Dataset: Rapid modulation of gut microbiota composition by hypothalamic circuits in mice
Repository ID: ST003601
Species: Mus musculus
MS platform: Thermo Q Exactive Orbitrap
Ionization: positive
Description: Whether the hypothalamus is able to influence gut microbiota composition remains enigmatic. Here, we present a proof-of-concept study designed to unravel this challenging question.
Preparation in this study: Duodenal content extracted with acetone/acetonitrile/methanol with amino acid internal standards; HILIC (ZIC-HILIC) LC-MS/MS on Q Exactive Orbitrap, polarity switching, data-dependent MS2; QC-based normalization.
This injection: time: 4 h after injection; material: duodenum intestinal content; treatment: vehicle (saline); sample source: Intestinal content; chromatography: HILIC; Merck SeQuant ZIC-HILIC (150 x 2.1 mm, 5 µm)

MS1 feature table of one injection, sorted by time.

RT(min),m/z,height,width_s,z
14.64,480.6542,9.8e4,16,-
14.64,286.5968,9.6e4,19,-
14.64,71.0726,8.7e4,13,-
14.64,770.8470,8.5e4,16,-
14.64,427.1055,8.0e4,22,-
14.64,224.0272,7.4e4,16,-
14.64,786.5985,6.8e4,73,-
14.64,325.0245,5.0e4,22,-
14.64,81.0257,3.5e4,22,-
14.69,184.1395,4.3e5,22,-
14.69,278.1603,3.7e5,13,-
14.69,184.0051,3.6e5,22,-
14.69,60.0811,2.7e5,22,-
14.69,394.0985,1.4e5,16,-
14.69,110.0201,1.2e5,128,-
14.69,302.5656,1.2e5,22,-
14.69,106.0526,7.9e4,38,-
14.69,283.9978,7.4e4,29,-
14.69,415.1754,7.1e4,13,-
14.69,154.0974,5.4e4,48,-
14.75,214.6469,1.8e5,16,-
14.80,269.1605,8.0e5,13,-
14.80,428.2865,4.0e5,13,1
14.80,83.0803,1.9e5,80,-
14.80,83.0400,1.8e5,54,-
14.80,383.2033,1.1e5,16,-
14.80,103.9553,5.5e4,90,-
14.80,126.1278,3.7e4,58,-
14.85,79.9898,9.5e5,58,-
14.85,154.1339,2.1e5,13,-
14.85,385.2556,1.2e5,26,-
14.85,454.3016,6.7e4,23,-
14.85,458.2969,5.3e4,26,-
14.85,304.0315,4.2e4,13,-
14.91,331.2335,6.2e5,16,1
14.91,356.1924,4.2e5,16,-
14.91,114.0998,2.4e5,26,-
14.91,227.6549,1.1e5,16,-
14.91,460.2330,7.0e4,13,-
14.91,373.2555,7.0e4,16,-
14.91,155.0751,6.3e4,99,-
14.91,453.2453,5.1e4,19,-
14.91,782.5678,4.9e4,105,-
14.91,124.0874,4.8e4,29,-
14.91,154.0723,4.3e4,16,-
14.96,88.0757,9.1e5,64,-
14.96,114.0625,8.6e5,70,-
14.96,114.0696,6.2e5,122,1
14.96,374.2394,5.4e5,13,-
14.96,365.2179,3.9e5,13,-
14.96,300.6821,2.5e5,13,-
14.96,634.3224,2.4e5,16,1
14.96,149.0743,6.8e4,131,-
14.96,257.1604,6.3e4,19,-
14.96,172.1525,4.3e4,58,-
15.01,395.2286,4.6e5,13,-
15.01,114.0337,3.0e5,38,-
15.01,457.2400,2.3e5,13,-
15.01,83.0403,1.8e5,38,-
15.01,317.6648,1.4e5,13,-
15.01,93.0651,1.3e5,115,-
15.01,225.1231,1.1e5,13,-
15.01,114.0752,1.1e5,154,-
15.01,130.0610,9.5e4,253,-
15.01,487.0883,8.2e4,26,-
15.01,402.2706,6.3e4,51,-
15.01,759.5714,6.2e4,70,-
15.01,81.0251,5.5e4,89,-
15.01,294.2272,4.7e4,58,-
15.01,137.1073,4.3e4,19,-
15.01,127.0503,3.7e4,64,-
15.01,138.0554,3.6e4,71,-
15.01,174.1126,3.6e4,70,-
15.07,262.0504,6.4e5,13,-
15.07,79.0291,6.1e5,29,-
15.07,157.0607,5.4e5,26,-
15.07,304.0223,3.2e5,19,-
15.07,169.0607,3.0e5,38,-
15.07,133.0277,1.9e5,13,-
15.07,142.9385,1.7e5,29,-
15.07,137.9831,1.3e5,13,-
15.07,345.2240,7.9e4,32,-
15.07,176.1030,6.3e4,54,-
15.07,209.0920,6.2e4,42,-
15.07,308.0908,6.1e4,48,-
15.07,152.0818,5.6e4,70,-
15.07,114.0817,5.6e4,48,-
15.07,271.0744,5.5e4,35,-
15.07,465.1064,5.2e4,22,-
15.07,139.0947,5.2e4,64,-
15.07,165.0545,4.3e4,45,-
15.07,174.1276,4.2e4,58,-
15.07,172.1080,3.7e4,22,-
15.12,123.0552,1.2e6,29,-
15.12,144.9821,1.2e6,157,-
15.12,197.1032,3.3e5,16,-
15.12,114.0728,1.9e5,112,-
15.12,186.1362,1.8e5,16,-
15.12,322.2122,1.4e5,16,-
15.12,81.0423,1.2e5,45,-
15.12,205.1545,1.1e5,13,-
15.12,171.0763,9.1e4,38,-
15.12,183.9650,8.8e4,29,-
15.12,219.1339,5.8e4,32,-
15.12,158.9124,5.1e4,13,-
15.12,81.0647,4.5e4,35,-
15.12,99.0424,4.2e4,71,-
15.17,94.0621,1.6e6,13,-
15.17,115.0632,1.4e6,253,-
15.17,86.0964,1.3e6,13,-
15.17,294.1810,1.2e6,13,1
15.17,119.0895,1.1e6,13,-
15.17,88.0757,8.9e5,13,-
15.17,62.0603,8.4e5,32,-
15.17,131.0815,7.2e5,13,-
15.17,227.1137,4.1e5,26,1
15.17,90.0580,4.1e5,16,-
15.17,138.1157,3.2e5,13,-
15.17,90.0574,3.0e5,16,-
15.17,317.2180,2.8e5,16,-
15.17,389.2501,2.3e5,13,-
15.17,150.0763,1.9e5,13,-
15.17,90.0319,1.9e5,13,-
15.17,87.0441,1.7e5,19,-
15.17,389.2354,1.5e5,26,-
15.17,90.0776,1.4e5,19,-
15.17,206.1142,1.3e5,13,-
15.17,140.0818,1.2e5,665,-
15.17,180.0867,1.2e5,16,-
15.17,173.1284,7.8e4,22,-
15.17,123.0987,7.8e4,22,-
15.17,326.0042,7.4e4,29,-
15.17,137.0652,7.2e4,134,-
15.17,234.9468,5.6e4,19,-
15.17,143.1179,5.3e4,64,-
15.17,158.0679,5.3e4,26,-
15.17,100.0393,5.1e4,138,-
15.17,153.1021,4.8e4,22,-
15.17,164.9204,4.7e4,19,-
15.17,271.1396,4.5e4,13,-
15.17,73.0842,4.4e4,29,-
15.17,176.1071,4.3e4,54,-
15.23,114.0704,9.1e5,211,-
15.23,132.0656,4.3e5,54,-
15.23,361.1979,2.8e5,13,-
15.23,361.2441,2.8e5,16,-
15.23,345.2493,2.4e5,13,-
15.23,357.2493,1.1e5,38,-
15.23,110.0586,9.3e4,51,-
15.23,471.2920,7.9e4,19,-
15.23,533.3281,7.3e4,16,-
15.23,87.0553,4.3e4,54,-
15.23,109.0717,4.2e4,54,-
15.23,97.0635,4.1e4,170,-
15.23,373.3137,4.0e4,32,-
15.23,113.1074,3.9e4,13,-
15.28,137.0458,1.2e6,64,-
15.28,78.0460,8.8e4,45,-
15.28,123.0991,4.4e4,29,-
15.28,220.1078,3.5e4,19,-
15.33,326.1820,3.9e5,13,-
15.33,359.2399,2.5e5,29,-
15.33,188.1393,1.8e5,16,-
15.33,397.2191,1.2e5,16,-
15.33,432.2806,8.2e4,51,-
15.33,114.0799,6.4e4,89,-
15.33,217.1545,4.9e4,51,-
15.33,114.0866,4.4e4,74,-
15.33,291.0324,3.7e4,13,-
15.39,319.1398,1.7e6,13,1
15.39,114.0624,8.8e5,70,-
15.39,114.0342,2.8e5,22,-
15.39,114.0741,1.3e5,144,-
15.39,184.1079,1.1e5,22,-
15.39,200.1029,5.6e4,26,-
15.39,166.1219,4.1e4,32,-
15.39,515.3180,3.9e4,13,-
15.39,107.0604,3.7e4,125,-
15.44,189.1345,1.8e5,13,-
15.49,114.0628,7.2e5,22,-
15.49,416.2615,1.0e5,13,-
15.49,181.1084,4.7e4,16,-
15.49,167.1179,3.4e4,29,-
15.54,317.2181,5.3e5,13,1
15.54,361.2442,4.0e5,16,1
15.54,347.2286,2.7e5,13,-
15.54,132.0967,1.1e5,19,-
15.54,147.0435,1.0e5,13,-
15.54,282.1786,5.3e4,13,-
15.60,67.0418,4.0e5,39,-
15.60,190.0975,3.0e5,19,-
15.60,158.1540,3.7e4,26,-
15.65,192.0617,1.9e5,61,-
15.65,94.0451,9.2e4,54,-
15.65,442.2771,8.7e4,13,-
15.65,458.2718,5.5e4,23,-
15.65,199.9752,4.7e4,42,-
15.71,165.0510,3.7e5,51,-
15.71,383.2033,1.7e5,23,-
15.71,444.2814,5.9e4,26,-
